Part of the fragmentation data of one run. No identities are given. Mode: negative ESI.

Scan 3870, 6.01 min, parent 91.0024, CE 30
52.8576 : 8062;
61.9327 : 10000

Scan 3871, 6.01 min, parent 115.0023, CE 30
53.1095 : 475;
68.3937 : 446;
71.0125 : 10000;
100.6544 : 433

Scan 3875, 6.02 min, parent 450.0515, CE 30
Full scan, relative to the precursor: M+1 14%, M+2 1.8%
50.0054 : 267;
74.9897 : 2803;
75.9932 : 331;
76.9855 : 1987;
77.9889 : 293;
79.9561 : 1173;
81.9519 : 898;
95.9510 : 5103;
96.9589 : 10000;
97.9470 : 3787;
97.9562 : 540;
98.9548 : 7896;
98.9629 : 1464;
206.0471 : 349;
212.8716 : 376;
259.0134 : 260;
261.0095 : 267;
450.0547 : 8857

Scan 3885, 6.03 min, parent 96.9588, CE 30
79.9561 : 597;
96.9589 : 10000

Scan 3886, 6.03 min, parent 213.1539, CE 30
52.9059 : 900;
53.9478 : 946;
63.9611 : 2327;
64.9689 : 10000;
84.9181 : 942;
89.9986 : 1151;
147.0998 : 3774;
149.1153 : 7104;
175.9911 : 1006;
178.1665 : 1069

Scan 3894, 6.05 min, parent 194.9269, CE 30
71.0127 : 304;
96.9589 : 10000

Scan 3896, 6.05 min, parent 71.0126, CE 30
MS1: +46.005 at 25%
53.0019 : 803;
68.9970 : 386;
71.0125 : 10000

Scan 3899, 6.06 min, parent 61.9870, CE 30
61.9870 : 10000

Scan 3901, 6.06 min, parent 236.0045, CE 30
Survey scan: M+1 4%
61.9870 : 10000;
142.9976 : 984

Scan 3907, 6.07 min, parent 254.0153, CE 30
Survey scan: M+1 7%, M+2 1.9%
61.9870 : 10000

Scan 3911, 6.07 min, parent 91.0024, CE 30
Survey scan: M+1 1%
56.4673 : 9731;
61.4693 : 8438;
67.4519 : 10000

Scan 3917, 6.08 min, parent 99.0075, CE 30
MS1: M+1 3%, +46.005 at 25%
71.0126 : 10000;
99.0075 : 1500

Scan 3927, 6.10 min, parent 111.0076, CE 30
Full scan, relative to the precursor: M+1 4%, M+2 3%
55.0176 : 3008;
65.4256 : 569;
74.5514 : 632;
83.0126 : 10000;
111.0078 : 2739

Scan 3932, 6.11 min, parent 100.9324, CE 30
59.0126 : 664;
73.0284 : 965;
83.1048 : 391;
100.9323 : 10000

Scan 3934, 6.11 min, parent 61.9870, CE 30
61.9870 : 10000

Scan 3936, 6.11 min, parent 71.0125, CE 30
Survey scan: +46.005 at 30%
52.6346 : 252;
53.0020 : 358;
71.0126 : 10000

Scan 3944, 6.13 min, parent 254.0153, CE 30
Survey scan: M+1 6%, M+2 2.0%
61.9870 : 10000

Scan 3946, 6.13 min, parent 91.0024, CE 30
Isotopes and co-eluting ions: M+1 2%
59.2657 : 10000;
60.9015 : 8291;
61.7352 : 8750;
65.2590 : 8662;
70.5107 : 8633;
78.0126 : 8574;
85.6739 : 8438

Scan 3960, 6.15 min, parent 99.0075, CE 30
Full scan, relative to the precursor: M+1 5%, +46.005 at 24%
53.0020 : 242;
71.0126 : 10000;
78.9644 : 327;
99.0075 : 1451

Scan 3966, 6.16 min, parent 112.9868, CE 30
50.8942 : 4197;
52.2376 : 4072;
52.4419 : 4453;
66.4446 : 5073;
68.9945 : 8325;
78.6192 : 4814;
85.0283 : 10000;
91.5102 : 4312

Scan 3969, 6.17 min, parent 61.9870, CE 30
61.9870 : 10000

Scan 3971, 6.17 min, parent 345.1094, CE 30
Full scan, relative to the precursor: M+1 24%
124.0756 : 652;
132.0443 : 2642;
133.0523 : 2944;
134.0598 : 441;
165.0427 : 837;
177.0426 : 1125;
209.0316 : 187;
214.1228 : 249;
215.1190 : 662;
227.7576 : 131;
241.0998 : 193;
254.3035 : 129;
257.1298 : 3938;
283.1091 : 1490;
301.1193 : 2529;
323.3115 : 120;
327.0972 : 161;
345.1093 : 10000

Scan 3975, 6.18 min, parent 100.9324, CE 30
59.0127 : 497;
73.0283 : 1699;
79.8767 : 421;
100.9323 : 10000

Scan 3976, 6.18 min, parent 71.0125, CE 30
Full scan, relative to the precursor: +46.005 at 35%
53.0020 : 1176;
61.7008 : 270;
71.0126 : 10000

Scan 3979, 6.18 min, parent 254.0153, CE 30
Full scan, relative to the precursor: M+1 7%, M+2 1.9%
61.9870 : 10000

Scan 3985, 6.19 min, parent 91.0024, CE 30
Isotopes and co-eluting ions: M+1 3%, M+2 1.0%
56.8761 : 10000;
68.1838 : 8716;
85.2199 : 8477

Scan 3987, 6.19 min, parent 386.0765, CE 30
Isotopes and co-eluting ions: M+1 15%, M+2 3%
194.0487 : 10000

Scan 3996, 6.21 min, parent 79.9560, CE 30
51.9342 : 86;
79.9561 : 10000

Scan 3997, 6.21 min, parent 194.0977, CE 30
79.9561 : 10000;
80.9639 : 735;
106.9797 : 1649

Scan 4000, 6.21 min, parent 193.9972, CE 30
79.9560 : 10000;
106.9797 : 1909;
193.9947 : 1128

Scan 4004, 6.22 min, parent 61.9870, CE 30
61.9870 : 10000

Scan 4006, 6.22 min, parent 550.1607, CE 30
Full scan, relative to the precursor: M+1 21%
194.0486 : 10000

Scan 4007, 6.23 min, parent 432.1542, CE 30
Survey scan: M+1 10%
79.9564 : 214;
194.0487 : 10000

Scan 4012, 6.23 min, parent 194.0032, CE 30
79.9561 : 10000;
80.9640 : 646;
106.9798 : 1835

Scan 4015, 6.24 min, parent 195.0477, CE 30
79.9561 : 713;
80.9555 : 79;
106.9797 : 86;
195.0516 : 10000

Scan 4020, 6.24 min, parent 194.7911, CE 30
79.9561 : 10000;
80.9554 : 1083;
106.9796 : 1227

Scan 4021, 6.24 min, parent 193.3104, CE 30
79.9560 : 10000;
80.9639 : 680;
106.9797 : 1958

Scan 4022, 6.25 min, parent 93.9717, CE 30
59.0008 : 9349;
63.2808 : 10000;
68.4933 : 9642

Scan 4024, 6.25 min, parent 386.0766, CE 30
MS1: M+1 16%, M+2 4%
194.0488 : 10000

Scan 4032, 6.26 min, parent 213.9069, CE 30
66.9649 : 10000;
71.0691 : 4418;
75.9253 : 4967;
146.0983 : 6655;
146.1110 : 5318;
148.1124 : 6745

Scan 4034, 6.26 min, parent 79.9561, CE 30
62.4154 : 324;
79.9560 : 10000

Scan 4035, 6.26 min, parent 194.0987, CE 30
79.9561 : 10000;
80.9639 : 621;
106.9797 : 1712

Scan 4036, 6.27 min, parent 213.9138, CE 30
66.9646 : 5530;
82.9396 : 4722;
148.1127 : 10000;
150.1175 : 4863

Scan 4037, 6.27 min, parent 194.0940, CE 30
79.9561 : 10000;
80.9641 : 756;
106.9798 : 1780;
194.0905 : 1104

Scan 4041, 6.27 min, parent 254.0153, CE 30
61.9870 : 10000

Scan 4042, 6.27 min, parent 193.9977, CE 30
79.9561 : 10000;
80.9639 : 581;
106.9796 : 1811

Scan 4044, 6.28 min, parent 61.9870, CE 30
61.9870 : 10000

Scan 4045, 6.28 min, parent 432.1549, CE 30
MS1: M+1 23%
79.9560 : 276;
194.0488 : 10000

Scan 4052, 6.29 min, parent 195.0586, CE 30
79.9561 : 10000;
80.9555 : 1023;
106.9794 : 1434

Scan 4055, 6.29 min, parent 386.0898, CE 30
194.0488 : 10000

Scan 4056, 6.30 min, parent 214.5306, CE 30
61.9871 : 667;
87.0073 : 319;
122.8930 : 6392;
168.8859 : 3052;
186.8971 : 10000

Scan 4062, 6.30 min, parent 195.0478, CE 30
79.9561 : 703;
80.9555 : 95;
80.9640 : 53;
106.9797 : 85;
195.0516 : 10000

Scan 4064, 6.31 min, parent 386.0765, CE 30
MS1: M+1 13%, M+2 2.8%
194.0487 : 10000

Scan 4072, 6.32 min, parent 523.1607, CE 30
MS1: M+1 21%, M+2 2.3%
194.0487 : 10000

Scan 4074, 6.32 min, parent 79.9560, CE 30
51.5767 : 340;
63.6730 : 413;
70.5203 : 389;
79.9560 : 10000

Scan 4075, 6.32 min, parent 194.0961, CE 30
79.9561 : 10000;
80.9639 : 658;
106.9798 : 1619

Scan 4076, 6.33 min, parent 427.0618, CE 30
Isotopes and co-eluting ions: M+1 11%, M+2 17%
194.0487 : 10000;
427.0616 : 247

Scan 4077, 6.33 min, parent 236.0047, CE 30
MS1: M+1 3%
61.9870 : 10000;
120.0444 : 326;
142.9977 : 835;
192.0659 : 201

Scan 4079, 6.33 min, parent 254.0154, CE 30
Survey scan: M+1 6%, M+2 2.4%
61.9870 : 10000

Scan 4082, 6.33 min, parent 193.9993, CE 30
79.9561 : 10000;
106.9796 : 1905

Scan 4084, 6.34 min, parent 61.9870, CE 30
61.9870 : 10000

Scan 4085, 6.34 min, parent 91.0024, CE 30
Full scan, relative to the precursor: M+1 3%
53.1651 : 9004;
55.1620 : 10000;
67.0149 : 9741

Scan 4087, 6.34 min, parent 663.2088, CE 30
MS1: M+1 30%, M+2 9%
194.0486 : 10000

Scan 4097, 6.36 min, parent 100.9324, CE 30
73.0284 : 757;
100.9324 : 10000

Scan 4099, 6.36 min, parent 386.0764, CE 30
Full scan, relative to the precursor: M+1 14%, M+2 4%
194.0486 : 10000

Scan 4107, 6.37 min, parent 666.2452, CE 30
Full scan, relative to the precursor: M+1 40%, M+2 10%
194.0487 : 10000

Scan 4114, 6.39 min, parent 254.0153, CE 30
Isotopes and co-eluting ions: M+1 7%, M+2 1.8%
61.9870 : 10000

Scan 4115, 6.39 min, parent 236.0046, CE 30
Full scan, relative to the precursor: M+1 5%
61.9870 : 10000;
142.9977 : 1081

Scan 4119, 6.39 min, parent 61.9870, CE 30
61.9870 : 10000

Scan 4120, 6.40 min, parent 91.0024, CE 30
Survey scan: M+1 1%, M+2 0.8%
68.7760 : 9987;
70.6743 : 10000

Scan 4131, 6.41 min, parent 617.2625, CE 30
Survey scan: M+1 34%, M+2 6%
120.0808 : 6479;
122.0600 : 3540;
164.0709 : 1031;
265.1348 : 1396;
266.1422 : 1602;
267.1143 : 876;
267.1506 : 2257;
287.1406 : 3232;
311.1403 : 719;
376.2056 : 1279;
388.2032 : 3127;
406.2143 : 859;
420.1900 : 1003;
432.1931 : 2671;
450.2041 : 7476;
451.2096 : 1041;
555.2626 : 2133;
573.2732 : 10000

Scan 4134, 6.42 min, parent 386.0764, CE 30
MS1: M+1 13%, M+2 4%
194.0487 : 10000

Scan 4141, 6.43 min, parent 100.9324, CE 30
57.0334 : 312;
59.0125 : 585;
73.0279 : 1393;
100.9324 : 10000

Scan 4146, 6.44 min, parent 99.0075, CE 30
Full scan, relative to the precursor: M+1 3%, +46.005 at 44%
71.0125 : 10000;
77.5749 : 507;
83.8357 : 486;
99.0074 : 1001

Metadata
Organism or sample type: Arabidopsis thaliana
Mass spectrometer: Thermo Q Exactive HF hybrid Orbitrap
Material: plant tissue
Method: HILIC amide, negative mode
Data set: Arabidopsis Nit1 knockout metabolomics
